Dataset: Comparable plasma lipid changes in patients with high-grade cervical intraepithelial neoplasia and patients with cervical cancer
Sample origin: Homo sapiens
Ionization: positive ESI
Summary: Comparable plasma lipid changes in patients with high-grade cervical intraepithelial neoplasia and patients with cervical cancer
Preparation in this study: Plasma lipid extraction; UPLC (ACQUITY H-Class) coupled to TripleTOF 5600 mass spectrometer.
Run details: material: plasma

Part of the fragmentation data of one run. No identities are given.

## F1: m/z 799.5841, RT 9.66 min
mz_values <- c(442.202, 741.503, 741.526, 799.581, 799.589)
intensity_values <- c(5, 10, 10, 100, 60)

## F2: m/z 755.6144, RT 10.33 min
mz_values <- c(755.492, 755.516, 755.531, 755.539, 755.550, 755.566, 755.578, 755.605, 755.616, 755.624, 755.632, 755.648, 755.749, 756.001, 756.067)
intensity_values <- c(7, 22, 29, 29, 22, 15, 18, 52, 100, 74, 33, 25, 4, 4, 4)

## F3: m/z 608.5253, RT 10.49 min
mz_values <- c(311.257, 337.276, 573.472, 573.485, 573.495, 573.506, 591.493, 591.503, 608.516, 608.527, 608.534)
intensity_values <- c(13, 9, 17, 30, 22, 17, 13, 17, 100, 61, 35)

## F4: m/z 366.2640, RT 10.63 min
mz_values <- c(85.100, 88.112, 88.115, 88.122, 366.266)
intensity_values <- c(4, 100, 68, 24, 71)

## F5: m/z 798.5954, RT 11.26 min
mz_values <- c(786.594, 787.589, 788.577, 788.604, 788.616, 788.628, 798.587, 798.599, 798.607)
intensity_values <- c(17, 31, 17, 42, 28, 24, 68, 100, 79)

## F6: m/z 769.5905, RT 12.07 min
mz_values <- c(300.244, 342.304, 681.935, 708.462, 710.528, 716.722, 769.585, 769.593, 769.601)
intensity_values <- c(5, 5, 5, 5, 5, 5, 95, 85, 100)

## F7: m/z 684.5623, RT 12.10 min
mz_values <- c(684.185, 684.200, 684.211, 684.226, 684.503, 684.525, 684.536, 684.555, 684.562, 684.573, 684.584, 684.592, 684.599, 684.814)
intensity_values <- c(21, 16, 21, 16, 10, 26, 37, 100, 79, 69, 21, 31, 21, 5)

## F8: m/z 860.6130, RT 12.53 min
mz_values <- c(838.619, 860.607, 860.615, 860.623)
intensity_values <- c(12, 100, 70, 82)

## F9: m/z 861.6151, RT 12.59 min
mz_values <- c(861.540, 861.561, 861.569, 861.590, 861.598, 861.606, 861.615, 861.627, 861.635, 861.644, 861.652, 861.664, 861.673, 861.681, 861.689, 861.714, 861.735, 861.797)
intensity_values <- c(13, 26, 13, 56, 87, 86, 100, 65, 65, 52, 52, 30, 34, 21, 13, 8, 8, 8)

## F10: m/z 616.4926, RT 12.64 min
mz_values <- c(361.230, 381.882, 404.972, 474.281, 492.941, 504.315, 510.027, 510.860, 528.945, 572.887, 596.876, 599.392, 599.447, 612.252, 616.486, 616.493, 616.500)
intensity_values <- c(5, 5, 5, 5, 5, 5, 5, 5, 5, 5, 5, 5, 5, 5, 84, 79, 100)

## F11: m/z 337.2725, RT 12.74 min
mz_values <- c(59.063, 95.086, 263.232, 279.093, 292.994, 337.271, 337.276)
intensity_values <- c(100, 7, 7, 7, 7, 28, 24)

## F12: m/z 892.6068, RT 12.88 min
mz_values <- c(807.614, 892.597, 892.614)
intensity_values <- c(21, 69, 100)

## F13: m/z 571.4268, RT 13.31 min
mz_values <- c(88.113, 562.907, 562.934, 571.423)
intensity_values <- c(6, 18, 18, 100)

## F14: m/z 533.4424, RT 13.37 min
mz_values <- c(143.017, 329.211, 330.212, 516.386, 516.396, 516.408, 516.415, 516.421, 516.428, 516.434, 533.435, 533.442)
intensity_values <- c(11, 17, 17, 11, 28, 72, 61, 61, 78, 39, 45, 100)

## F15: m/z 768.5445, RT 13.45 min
mz_values <- c(132.140, 768.543, 768.551)
intensity_values <- c(6, 100, 74)

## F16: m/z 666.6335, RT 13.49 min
mz_values <- c(173.132, 295.297, 539.014, 547.045, 548.837, 563.243, 666.625, 666.640)
intensity_values <- c(5, 5, 5, 5, 5, 5, 100, 90)

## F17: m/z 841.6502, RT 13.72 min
mz_values <- c(140.074, 841.638, 841.646, 841.654, 841.663)
intensity_values <- c(5, 72, 90, 100, 85)

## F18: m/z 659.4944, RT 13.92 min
mz_values <- c(659.265, 659.392, 659.465, 659.472, 659.486, 659.501, 659.508, 659.534, 659.555, 659.581, 659.980)
intensity_values <- c(17, 13, 17, 69, 100, 87, 74, 26, 13, 17, 21)

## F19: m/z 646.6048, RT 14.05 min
mz_values <- c(262.248, 610.600, 628.585, 628.592, 628.603, 628.617, 628.624, 646.598, 646.609)
intensity_values <- c(6, 7, 52, 55, 58, 48, 32, 74, 100)

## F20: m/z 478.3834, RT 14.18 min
mz_values <- c(59.070, 60.067, 88.111, 88.115, 88.118, 478.377, 478.390)
intensity_values <- c(3, 7, 64, 60, 32, 100, 97)

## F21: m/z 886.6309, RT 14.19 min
mz_values <- c(827.713, 828.688, 828.705, 828.713, 886.634, 886.642)
intensity_values <- c(15, 19, 22, 19, 100, 93)

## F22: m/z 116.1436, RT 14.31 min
mz_values <- c(72.082, 74.098, 116.144)
intensity_values <- c(1, 15, 100)

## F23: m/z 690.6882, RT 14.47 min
mz_values <- c(59.063, 690.681)
intensity_values <- c(13, 100)

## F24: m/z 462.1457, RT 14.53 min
mz_values <- c(341.016, 341.021, 429.085, 429.094, 429.100, 445.104, 445.110, 445.118, 462.144, 462.150)
intensity_values <- c(22, 13, 24, 16, 13, 27, 46, 70, 100, 49)

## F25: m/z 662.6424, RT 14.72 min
mz_values <- c(644.612, 644.619, 644.633, 644.658, 662.640, 662.647)
intensity_values <- c(73, 94, 82, 20, 100, 53)

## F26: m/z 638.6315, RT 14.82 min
mz_values <- c(620.587, 620.608, 620.615, 620.622, 620.629, 638.628, 638.639)
intensity_values <- c(23, 40, 57, 57, 75, 100, 83)

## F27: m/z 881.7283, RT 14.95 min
mz_values <- c(777.622, 881.722, 881.730)
intensity_values <- c(19, 100, 90)

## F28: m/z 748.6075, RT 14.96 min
mz_values <- c(132.131, 673.600, 673.648, 731.676, 748.604, 748.612)
intensity_values <- c(5, 10, 16, 10, 94, 100)

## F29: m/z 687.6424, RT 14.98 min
mz_values <- c(687.525, 687.544, 687.551, 687.559, 687.566, 687.577, 687.599, 687.607, 687.622, 687.633, 687.644, 687.659, 687.673, 687.874)
intensity_values <- c(13, 17, 21, 25, 25, 21, 39, 39, 65, 100, 74, 74, 30, 8)

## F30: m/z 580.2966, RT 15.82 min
mz_values <- c(301.130, 301.142, 301.152, 302.144, 302.151, 302.156, 580.293, 580.299)
intensity_values <- c(47, 83, 43, 78, 51, 32, 100, 96)

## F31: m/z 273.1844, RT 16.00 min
mz_values <- c(59.058, 59.065, 59.070, 214.996, 215.006, 273.181)
intensity_values <- c(16, 33, 33, 51, 100, 67)

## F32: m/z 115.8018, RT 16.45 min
mz_values <- c(72.085, 74.099)
intensity_values <- c(5, 100)

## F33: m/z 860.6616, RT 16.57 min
mz_values <- c(860.392, 860.454, 860.508, 860.612, 860.628, 860.641, 860.653, 860.662, 860.678, 860.691, 860.707, 860.716, 860.728, 860.736, 860.753, 860.786, 860.807, 860.960)
intensity_values <- c(18, 13, 13, 13, 32, 63, 100, 96, 73, 46, 18, 18, 23, 13, 13, 13, 23, 13)

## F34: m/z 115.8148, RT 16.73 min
mz_values <- c(72.083, 74.098)
intensity_values <- c(6, 100)

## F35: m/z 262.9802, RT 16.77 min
mz_values <- c(104.988, 104.990, 104.995, 180.973, 202.971, 245.224, 262.978)
intensity_values <- c(11, 17, 17, 11, 17, 11, 100)

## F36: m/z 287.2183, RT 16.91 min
mz_values <- c(104.993, 113.056, 113.060, 199.173, 287.221)
intensity_values <- c(63, 74, 100, 63, 63)

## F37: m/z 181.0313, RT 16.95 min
mz_values <- c(122.969, 122.973, 122.978, 139.993, 139.997, 163.968, 163.995)
intensity_values <- c(50, 60, 50, 100, 70, 40, 50)

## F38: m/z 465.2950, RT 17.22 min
mz_values <- c(181.022, 301.138, 405.245, 448.110, 448.122, 465.290, 465.299)
intensity_values <- c(17, 22, 11, 22, 28, 67, 100)

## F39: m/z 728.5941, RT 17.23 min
mz_values <- c(728.211, 728.382, 728.428, 728.489, 728.520, 728.546, 728.554, 728.565, 728.573, 728.584, 728.603, 728.611, 728.630, 728.722, 728.863, 728.996)
intensity_values <- c(13, 9, 18, 18, 18, 18, 23, 23, 100, 78, 96, 46, 28, 4, 9, 18)

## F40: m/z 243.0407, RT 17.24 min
mz_values <- c(113.060, 141.991, 141.998, 165.992, 183.022, 184.988, 184.992, 187.143, 243.038, 243.045)
intensity_values <- c(15, 26, 18, 15, 96, 15, 33, 11, 52, 100)

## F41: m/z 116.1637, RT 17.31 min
mz_values <- c(72.082, 74.098)
intensity_values <- c(4, 100)

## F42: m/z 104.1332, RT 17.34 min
mz_values <- c(58.064, 59.047, 60.050, 60.083, 61.048, 61.084, 61.090, 62.062, 62.073, 72.083, 86.067, 87.056, 104.135)
intensity_values <- c(5, 5, 5, 5, 5, 5, 5, 5, 5, 5, 5, 5, 100)

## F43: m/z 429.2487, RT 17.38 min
mz_values <- c(59.068, 429.246, 429.255)
intensity_values <- c(23, 69, 100)

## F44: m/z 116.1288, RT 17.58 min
mz_values <- c(72.083, 74.099)
intensity_values <- c(7, 100)

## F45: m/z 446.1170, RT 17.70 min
mz_values <- c(59.062, 59.070, 342.026, 430.078, 446.112, 446.121)
intensity_values <- c(61, 61, 39, 39, 80, 100)

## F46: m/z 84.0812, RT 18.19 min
mz_values <- c(83.897, 84.044, 84.053, 84.079, 84.081, 84.086, 84.089, 84.119)
intensity_values <- c(4, 4, 9, 57, 100, 48, 30, 4)

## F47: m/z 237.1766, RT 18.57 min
mz_values <- c(59.064, 84.083, 97.997, 195.126, 196.104, 237.174, 237.180)
intensity_values <- c(21, 21, 21, 29, 21, 100, 79)

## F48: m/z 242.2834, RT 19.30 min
mz_values <- c(200.141, 200.971, 200.975, 242.281, 242.287)
intensity_values <- c(11, 27, 27, 84, 100)

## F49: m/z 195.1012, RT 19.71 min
mz_values <- c(88.112, 89.060, 133.082, 177.093)
intensity_values <- c(24, 100, 76, 49)
